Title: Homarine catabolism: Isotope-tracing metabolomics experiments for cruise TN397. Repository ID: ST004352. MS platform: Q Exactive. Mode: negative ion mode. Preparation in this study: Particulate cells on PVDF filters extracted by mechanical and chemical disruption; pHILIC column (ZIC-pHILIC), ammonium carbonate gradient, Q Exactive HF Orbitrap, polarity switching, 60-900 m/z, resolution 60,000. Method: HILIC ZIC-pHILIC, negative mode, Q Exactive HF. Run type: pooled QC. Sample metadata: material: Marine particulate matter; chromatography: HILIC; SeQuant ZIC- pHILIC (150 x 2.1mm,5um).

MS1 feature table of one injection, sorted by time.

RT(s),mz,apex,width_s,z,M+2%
1154,199.1700,4.4e4,25,-,-
1155,61.0267,6.1e4,16,-,-
1155,61.0050,5.4e4,42,-,-
1155,133.0510,4.1e4,11,-,-
1157,136.9391,2.4e5,5,-,-
1157,98.9548,1.5e5,6,-,-
1157,134.8937,6.5e4,4,-,-
1160,208.9496,5.0e4,40,-,-
1162,80.0106,4.1e4,15,-,-
1163,272.9243,3.8e4,13,-,-
1163,215.0095,4.2e4,49,-,-
1166,136.9391,2.4e5,5,-,-
1166,121.0509,1.0e5,5,-,-
1168,118.0399,4.3e4,13,-,-
1170,256.9466,5.2e4,26,-,-
1171,158.9246,4.6e4,15,-,-
1172,61.0038,5.8e4,46,-,-
1172,178.9148,4.1e4,8,-,-
1175,135.9442,3.1e5,129,-,-
1178,61.0431,4.8e4,42,-,-
1179,72.0079,4.8e4,41,-,-
1181,137.9396,1.3e5,34,-,-
1181,61.0269,7.7e4,25,-,-
1181,109.9410,4.3e4,28,-,-
1182,150.9586,4.8e4,64,-,-
1184,215.0095,3.7e4,13,-,-
1185,122.0348,8.8e4,9,-,-
1185,94.0287,4.7e4,45,-,-
1185,147.0667,3.9e4,7,-,-
1186,214.0805,9.7e4,39,-,-
1186,130.0401,8.1e4,16,-,-
1186,93.0083,8.0e4,13,-,-
1188,110.0238,4.4e4,7,-,-
1190,61.0013,2.2e5,7,-,-
1191,173.1037,2.2e5,22,-,-
1191,171.0668,5.5e4,9,-,-
1191,212.2355,4.5e4,20,-,-
1192,107.0352,3.6e5,4,-,-
1192,61.0175,3.1e5,6,-,-
1192,65.0133,3.1e5,5,-,-
1192,91.0290,3.0e5,14,-,-
1192,68.0130,2.3e5,5,-,-
1192,132.0558,1.8e5,4,-,-
1192,92.0243,1.8e5,4,-,-
1192,136.0507,1.5e5,4,-,-
1192,148.0508,1.3e5,10,-,-
1192,110.0349,1.3e5,4,-,-
1192,107.0240,1.2e5,4,-,-
1192,120.0557,1.2e5,4,-,-
1192,145.0511,1.1e5,5,-,-
1192,81.0447,1.0e5,7,-,-
1192,131.0355,1.0e5,12,-,-
1192,134.0350,9.8e4,12,-,-
1192,163.0618,9.7e4,10,-,-
1192,105.0448,9.1e4,5,-,-
1192,90.0087,9.0e4,16,-,-
1192,111.0190,8.2e4,7,-,-
1192,118.0400,7.5e4,12,-,-
1192,150.0665,7.2e4,11,-,-
1192,133.0510,7.2e4,13,-,-
1192,121.0397,6.2e4,13,-,-
1192,137.0347,4.5e4,50,-,-
1192,82.0287,1.4e5,5,-,-
1192,95.0240,1.2e5,10,-,-
1192,96.0080,4.8e4,10,-,-
1192,207.9528,4.4e4,5,-,-
1193,61.0270,8.0e4,23,-,-
1193,214.0813,7.6e4,7,-,-
1193,272.9242,3.9e4,15,-,-
1194,157.0113,7.6e4,77,-,-
1195,61.0090,6.0e4,7,-,-
1196,61.0023,2.0e5,7,-,-
1196,131.0816,6.5e4,19,-,-
1196,215.0095,4.2e4,7,-,-
1197,107.0352,2.2e5,4,-,-
1197,107.0432,4.1e4,6,-,-
1197,94.0287,3.8e4,7,-,-
1201,71.0127,4.9e4,39,-,-
1202,211.9119,6.0e4,30,-,-
1203,136.9391,9.7e4,6,-,-
1203,61.0079,5.8e4,13,-,-
1203,226.9080,4.0e4,9,-,-
1205,103.0390,4.6e4,57,-,-
1206,214.0814,9.1e4,14,-,-
1206,207.9529,4.2e4,73,-,-
1209,61.0046,5.6e4,20,-,-
1211,132.0558,2.0e5,5,-,-
1211,80.9157,1.8e5,4,-,-
1211,78.9177,1.4e5,4,-,-
1211,136.0507,1.1e5,6,-,-
1211,122.0349,1.0e5,4,-,-
1211,148.0508,1.0e5,5,-,-
1211,144.9746,4.3e4,32,-,-
1212,61.0030,7.0e4,9,-,-
1217,107.0352,1.9e5,5,-,-
1217,110.0349,8.9e4,5,-,-
1217,110.0237,3.7e4,11,-,-
1217,94.0287,3.7e4,10,-,-
1219,61.0270,8.2e4,21,-,-
1221,117.9277,4.1e4,17,-,-
1222,107.0352,3.8e5,5,-,-
1222,132.0558,2.7e5,5,-,-
1222,105.0447,1.4e5,11,-,-
1222,122.0349,1.2e5,4,-,-
1222,120.0557,1.2e5,5,-,-
1222,148.0508,1.2e5,5,-,-
1222,134.0351,1.0e5,11,-,-
1222,163.0618,1.0e5,4,-,-
1222,90.0087,7.9e4,14,-,-
1222,130.0400,7.7e4,14,-,-
1222,133.0510,7.6e4,11,-,-
1222,151.0392,3.8e4,81,-,-
1226,156.9424,4.9e4,26,-,-
1227,61.0016,2.5e5,5,-,-
1228,137.9397,9.6e4,55,-,-
1230,61.0039,4.9e4,11,-,-
1232,135.9818,3.7e4,13,-,-
1233,143.0705,4.2e4,34,-,-
1234,61.0269,7.1e4,23,-,-
1234,157.0113,4.9e4,37,-,-
1236,61.0010,3.6e5,12,-,-
1238,172.0068,3.9e4,46,-,-
1239,214.0808,8.6e4,14,-,-
1239,118.0400,5.6e4,10,-,-
1239,150.0665,4.2e4,11,-,-
1239,71.0127,3.7e4,13,-,-
1240,107.0352,3.9e5,4,-,-
1240,132.0558,1.7e5,4,-,-
1240,92.0243,1.7e5,6,-,-
1240,136.0507,1.5e5,4,-,-
1240,122.0349,1.5e5,4,-,-
1240,82.0287,1.3e5,5,-,-
1240,121.0509,1.3e5,5,-,-
1240,145.0511,1.1e5,5,-,-
1240,107.0240,1.1e5,5,-,-
1240,134.0350,7.9e4,5,-,-
1240,93.0083,7.7e4,8,-,-
1240,163.0618,7.1e4,8,-,-
1240,125.0346,5.8e4,12,-,-
1240,96.0081,5.5e4,15,-,-
1240,133.0510,4.8e4,15,-,-
1241,72.0080,4.2e4,24,-,-
1243,61.0087,6.0e4,37,-,-
1243,61.0368,5.7e4,10,-,-
1245,141.0007,7.7e4,66,-,-
1246,61.0175,2.1e5,9,-,-
1247,129.0911,1.1e5,31,-,-
1247,188.9539,4.2e4,39,-,-
1248,144.9746,3.9e4,23,-,-
1249,134.9809,1.6e5,202,-,-
1250,61.0269,8.9e4,34,-,-
1251,61.1154,1.8e5,42,-,-
1256,107.0352,2.3e5,4,-,-
1256,122.0349,1.3e5,4,-,-
1256,130.0401,6.9e4,8,-,-
1256,163.0618,6.1e4,11,-,-
1256,118.0400,3.8e4,10,-,-
1256,61.2216,3.7e4,6,-,-
1258,61.9968,3.7e5,5,-,-
1259,61.0088,8.7e4,14,-,-
1259,272.9244,4.4e4,65,-,-
1262,222.9296,4.7e4,38,-,-
1264,61.0047,5.1e4,11,-,-
1265,214.0813,8.3e4,23,-,-
1265,215.0096,4.3e4,99,-,-
1270,118.0400,1.1e5,9,-,-
1270,211.9114,5.1e4,5,-,-
1271,212.2358,4.2e4,5,-,-
1272,214.0798,6.9e4,16,-,-
1272,119.0241,4.2e4,7,-,-
1274,61.0270,8.6e4,10,-,-
1274,82.9598,5.4e4,46,-,-
1274,199.1700,4.3e4,77,-,-
1275,61.0360,1.0e5,23,-,-
1275,256.9466,5.1e4,92,-,-
1279,107.0352,4.2e5,6,-,-
1279,91.0290,4.1e5,20,-,-
1279,65.0133,3.6e5,5,-,-
1279,68.0130,3.6e5,6,-,-
1279,92.0243,3.4e5,4,-,-
1279,122.0348,2.2e5,4,-,-
1279,136.0507,2.1e5,8,-,-
1279,95.0240,1.9e5,8,-,-
1279,76.9868,1.9e5,11,-,-
1279,82.0287,1.9e5,8,-,-
1279,66.0085,1.8e5,11,-,-
1279,145.0511,1.8e5,7,-,-
1279,110.0349,1.5e5,4,-,-
1279,148.0508,1.5e5,7,-,-
1279,81.0447,1.5e5,8,-,-
1279,107.0240,1.4e5,7,-,-
1279,163.0617,1.3e5,8,-,-
1279,121.0509,1.1e5,9,-,-
1279,107.0433,1.1e5,10,-,-
1279,108.0193,1.0e5,12,-,-
1279,69.0082,9.6e4,8,-,-
1279,113.0346,9.5e4,6,-,-
1279,150.0665,9.0e4,20,-,-
1279,159.0669,7.2e4,5,-,-
1279,125.0347,6.9e4,8,-,-
1279,138.0664,5.7e4,15,-,-
1279,147.0668,5.2e4,18,-,-
1279,152.0458,5.1e4,15,-,-
1282,122.0344,7.9e4,5,-,-
1283,174.9405,3.8e4,5,-,-
1284,132.0558,2.0e5,9,-,-
1284,93.0083,1.4e5,4,-,-
1284,105.0447,1.3e5,12,-,-
1284,120.0557,1.2e5,10,-,-
1284,134.0350,1.2e5,4,-,-
1284,107.0240,1.2e5,5,-,-
1284,90.0086,1.1e5,9,-,-
1284,131.0355,1.1e5,5,-,-
1284,133.0510,8.4e4,8,-,-
1284,121.0397,7.4e4,18,-,-
1284,84.0192,7.2e4,17,-,-
1284,157.0510,6.8e4,9,-,-
1284,175.0619,5.6e4,11,-,-
1284,72.9920,4.6e4,23,-,-
1285,96.0556,4.5e4,23,-,-
1285,113.0234,4.2e4,16,-,-
1285,61.2216,3.8e4,7,-,-
1287,61.0012,2.7e5,17,-,-
1287,172.9762,9.1e4,152,-,-
1287,157.0113,6.8e4,86,-,-
1288,211.9114,3.8e4,8,-,-
1288,112.0142,3.8e4,25,-,-
1289,61.0174,2.5e5,6,-,-
1292,96.0556,4.3e4,23,-,-
1292,222.9296,3.9e4,26,-,-
1292,88.0393,3.7e4,10,-,-
1293,107.0352,3.1e5,4,-,-
1293,92.0243,1.8e5,4,-,-
1293,132.0558,1.6e5,5,-,-
1293,122.0350,1.3e5,4,-,-
1293,145.0511,1.3e5,5,-,-
1293,134.0350,1.1e5,10,-,-
1293,120.0557,9.5e4,4,-,-
1293,123.0554,9.2e4,12,-,-
1294,61.0270,7.5e4,9,-,-
1295,129.0911,1.1e5,60,-,-
1295,61.0087,9.3e4,13,-,-
1296,101.0233,1.4e5,195,-,-
1297,214.0807,9.3e4,28,-,-
1297,272.9245,3.7e4,24,-,-
1299,92.0243,1.4e5,6,-,-
1299,136.0507,1.2e5,6,-,-
1299,122.0349,1.1e5,6,-,-
1299,107.0240,8.9e4,7,-,-
1299,61.0270,7.1e4,13,-,-
1299,118.0401,5.4e4,8,-,-
1299,121.0397,5.4e4,8,-,-
1299,125.0347,5.1e4,13,-,-
1299,112.0394,4.1e4,23,-,-
1299,61.0431,3.8e4,28,-,-
1300,90.0087,6.8e4,7,-,-
1300,137.0347,5.6e4,55,-,-
1300,157.0510,5.5e4,6,-,-
1304,61.9968,3.9e5,7,-,-
1304,113.0234,4.0e4,5,-,-
1305,61.0174,3.0e5,19,-,-
1306,71.0127,4.6e4,86,-,-
1306,61.2216,4.3e4,15,-,-
1306,207.9528,4.1e4,31,-,-
1310,122.0342,4.7e4,11,-,-
1310,61.0049,4.5e4,12,-,-
1311,88.0393,3.7e4,9,-,-
1313,61.0017,1.4e5,15,-,-
1315,136.9391,1.0e5,5,-,-
1318,143.0705,3.9e4,35,-,-
1320,61.0020,1.7e5,8,-,-
1320,61.0269,6.8e4,20,-,-
1322,61.0368,6.6e4,21,-,-
1322,164.9387,3.7e4,27,-,-
1323,122.0349,7.3e4,10,-,-
1323,94.0287,3.7e4,23,-,-
1327,61.9982,8.2e4,7,-,-
1327,151.0393,4.2e4,43,-,-
1331,61.0166,4.2e5,8,-,-
1331,227.0575,3.7e4,10,-,-
1332,256.9467,4.4e4,105,-,-
1333,61.0085,8.0e4,4,-,-
1334,61.0024,1.4e5,7,-,-
1336,82.9599,5.6e4,60,-,-
1336,263.9117,3.7e4,12,-,-
1337,214.0805,7.7e4,13,-,-
1342,122.0348,1.1e5,10,-,-
1342,109.9410,3.8e4,51,-,-
1343,272.9242,3.9e4,42,-,-
1344,61.0088,1.1e5,20,-,-
1345,65.0133,4.2e5,9,-,-
1345,92.0243,4.2e5,6,-,-
1345,132.0558,3.9e5,6,-,-
1345,136.0507,3.1e5,6,-,-
1345,148.0508,2.7e5,7,-,-
1345,145.0511,2.7e5,7,-,-
1345,122.0349,2.6e5,4,-,-
1345,90.0087,2.2e5,5,-,-
1345,134.0350,2.2e5,7,-,-
1345,120.0557,2.1e5,6,-,-
1345,107.0240,2.0e5,6,-,-
1345,163.0618,2.0e5,9,-,-
1345,110.0349,2.0e5,8,-,-
1345,131.0354,1.9e5,9,-,-
1345,66.0085,1.9e5,9,-,-
1345,93.0083,1.9e5,9,-,-
1345,105.0447,1.9e5,7,-,-
1345,108.0192,1.8e5,7,-,-
1345,130.0401,1.8e5,6,-,-
1345,123.0554,1.7e5,7,-,-
1345,124.0506,1.7e5,7,-,-
1345,150.0665,1.6e5,6,-,-
1345,118.0400,1.6e5,7,-,-
1345,121.0509,1.6e5,8,-,-
1345,125.0347,1.3e5,6,-,-
1345,121.0397,1.3e5,10,-,-
1345,157.0512,1.3e5,7,-,-
1345,65.9974,1.3e5,8,-,-
1345,175.0619,1.2e5,8,-,-
1345,133.0510,1.2e5,9,-,-
1345,159.0668,1.2e5,7,-,-
1345,171.0669,1.1e5,8,-,-
1345,149.0461,1.1e5,5,-,-
1345,137.0347,1.1e5,7,-,-
1345,113.0346,9.8e4,20,-,-
1345,147.0668,9.3e4,5,-,-
1345,69.0082,9.2e4,10,-,-
1345,140.0456,8.9e4,8,-,-
1345,189.0777,8.8e4,7,-,-
1345,116.0244,8.8e4,10,-,-
1345,162.0666,8.8e4,10,-,-
1345,177.0777,8.4e4,8,-,-
1345,144.0559,7.8e4,7,-,-
1345,119.0241,7.7e4,9,-,-
1345,67.0289,7.7e4,11,-,-
1345,161.0461,7.3e4,8,-,-
1345,108.0557,7.2e4,5,-,-
1345,160.0509,6.8e4,9,-,-
1345,138.0664,6.5e4,13,-,-
1345,166.0614,6.4e4,6,-,-
1345,84.0192,6.4e4,12,-,-
1345,139.0504,6.3e4,8,-,-
1345,120.0193,6.2e4,9,-,-
1345,146.0351,6.0e4,8,-,-
1345,127.0503,5.9e4,15,-,-
1345,135.0303,5.7e4,8,-,-
1345,135.0554,5.6e4,7,-,-
1345,138.0301,5.5e4,10,-,-
1345,186.0779,5.4e4,9,-,-
1345,133.0398,5.4e4,9,-,-
1345,112.0394,4.8e4,12,-,-
1345,173.0460,4.8e4,8,-,-
1345,123.0190,4.4e4,10,-,-
1345,89.0134,4.4e4,15,-,-
1345,98.0349,4.2e4,11,-,-
1345,110.0237,3.9e4,17,-,-
1345,61.0431,3.8e4,16,-,-
1347,61.2216,3.7e4,10,-,-
1348,76.9868,2.1e5,13,-,-
1349,88.0393,4.4e4,6,-,-
1351,211.9120,4.3e4,6,-,-
1352,61.0175,2.6e5,6,-,-
1352,164.9387,4.0e4,29,-,-
1355,143.0705,4.2e4,28,-,-
1356,122.0349,1.2e5,6,-,-
1356,105.0447,1.1e5,4,-,-
1356,61.9982,9.1e4,9,-,-
1357,61.0271,6.7e4,25,-,-
1361,61.0270,6.9e4,12,-,-
1365,211.9118,4.2e4,8,-,-
1366,272.9243,3.8e4,20,-,-
1367,61.0041,6.6e4,16,-,-
1369,101.0233,1.5e5,72,-,-
1369,93.0195,5.3e4,19,-,-
1370,76.9868,3.3e5,8,-,-
1370,112.9982,1.1e5,54,-,-
1370,157.0113,6.2e4,18,-,-
1370,71.0127,5.6e4,34,-,-
1371,61.0011,3.5e5,7,-,-
1371,92.0495,1.7e5,144,-,-
1371,61.0084,1.1e5,7,-,-
1372,172.0067,4.5e4,66,-,-
1373,68.0243,4.9e4,25,-,-
1373,95.0240,2.5e5,10,-,-
1373,107.0240,2.5e5,7,-,-
1373,66.0085,2.3e5,11,-,-
1373,122.0347,2.2e5,5,-,-
1373,131.0355,1.5e5,4,-,-
1373,133.0510,1.3e5,7,-,-
1373,90.0087,1.3e5,9,-,-
1373,140.0457,1.0e5,8,-,-
1373,67.0289,9.5e4,7,-,-
1373,61.0270,7.3e4,13,-,-
1373,146.0352,5.6e4,12,-,-
1373,76.0029,5.3e4,7,-,-
1373,164.0459,5.0e4,7,-,-
1373,133.0398,4.9e4,12,-,-
1373,178.0616,4.6e4,7,-,-
1373,135.0554,4.4e4,8,-,-
1373,104.0244,4.4e4,8,-,-
